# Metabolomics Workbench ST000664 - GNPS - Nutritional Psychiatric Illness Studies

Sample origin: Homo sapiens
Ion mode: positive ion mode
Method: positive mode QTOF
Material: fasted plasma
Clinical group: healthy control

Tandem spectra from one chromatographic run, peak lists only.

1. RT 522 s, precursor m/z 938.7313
mass/charge|rel_int
921.7029|11
903.7737|11
880.7158|100
880.6666|8
878.6236|8
878.5896|16
878.5546|26
878.4081|5
876.5791|8
853.7211|11
853.6894|4
840.6891|16
831.5924|8
684.9565|5
683.6644|5
673.6493|5
659.6221|7
615.4116|4
574.4465|9
184.0726|17
59.0664|3

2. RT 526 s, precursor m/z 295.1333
mass/charge|rel_int
237.0826|96
196.0390|5
195.0357|100
134.9797|6
116.9683|54

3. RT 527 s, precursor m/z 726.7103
mass/charge|rel_int
726.7025|100
709.6161|12
709.5281|6
685.4376|25
685.3953|12
668.6341|9
668.6233|12
667.4648|6
621.6256|20
611.5237|6
532.4186|8
523.4880|8
467.4065|12
453.3726|7
453.3396|7
407.2383|7
390.2846|2
370.3560|38
369.3572|24
358.2193|6
358.2073|4
357.2137|11
261.2643|2
213.1786|2
191.1767|5
161.1403|4
88.0817|2
59.0630|14

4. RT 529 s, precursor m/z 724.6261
mass/charge|rel_int
707.4973|8
689.6007|7
689.5721|10
624.6358|5
619.6251|20
609.5801|4
609.5541|8
570.3797|5
371.3564|28
370.3658|11
370.3437|21
369.3488|100
215.1809|4
161.1336|6
147.1224|6

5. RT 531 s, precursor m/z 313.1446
mass/charge|rel_int
295.0868|17
239.0739|15
222.1198|5
221.1155|5
205.1075|6
205.0900|16
149.0248|100
119.0896|7
105.0313|5
91.0551|58
65.0411|3
59.0616|5

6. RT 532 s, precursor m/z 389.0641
mass/charge|rel_int
389.0668|6
371.0516|22
195.0364|100
134.9782|5
116.9683|29

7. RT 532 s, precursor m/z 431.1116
mass/charge|rel_int
237.0836|100
195.0361|68
134.9791|3
116.9684|16

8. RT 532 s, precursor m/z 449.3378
mass/charge|rel_int
449.3419|57
432.3240|16
431.0361|4
361.0245|4
272.9803|13
255.0107|3
254.9968|5
254.1021|12
244.8184|12
197.0436|37
196.0429|30
195.0502|8
195.0370|11
195.0300|5
116.9699|18
59.0635|100

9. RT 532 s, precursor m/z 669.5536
mass/charge|rel_int
651.6600|100
651.6313|96
634.6207|23
634.5956|6
634.5660|51
633.8747|17
370.3583|22
368.3349|22
367.3077|4
341.3060|8
321.3374|16
282.2887|11
195.0453|13
59.0643|37

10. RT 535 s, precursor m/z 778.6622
mass/charge|rel_int
778.6563|100
761.6533|7
761.6161|6
743.6197|81
731.5858|3
725.6474|3
725.6072|3
713.5943|3
551.5034|3
547.4631|3
491.3449|8
489.3254|3
479.3073|5
473.3260|22
461.2946|5
237.0436|5
221.0488|19
209.0096|4
193.0159|3

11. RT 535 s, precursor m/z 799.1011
mass/charge|rel_int
799.1059|19
781.0866|3
605.0732|33
587.0562|7
411.0476|100
217.0188|61

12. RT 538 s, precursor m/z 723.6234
mass/charge|rel_int
723.6213|80
706.4986|100
663.4685|11
650.6412|11
632.6346|11
632.6147|6
608.5665|23
607.3876|3
580.3683|5
580.3503|9
370.3498|7
369.3516|4
59.0634|14
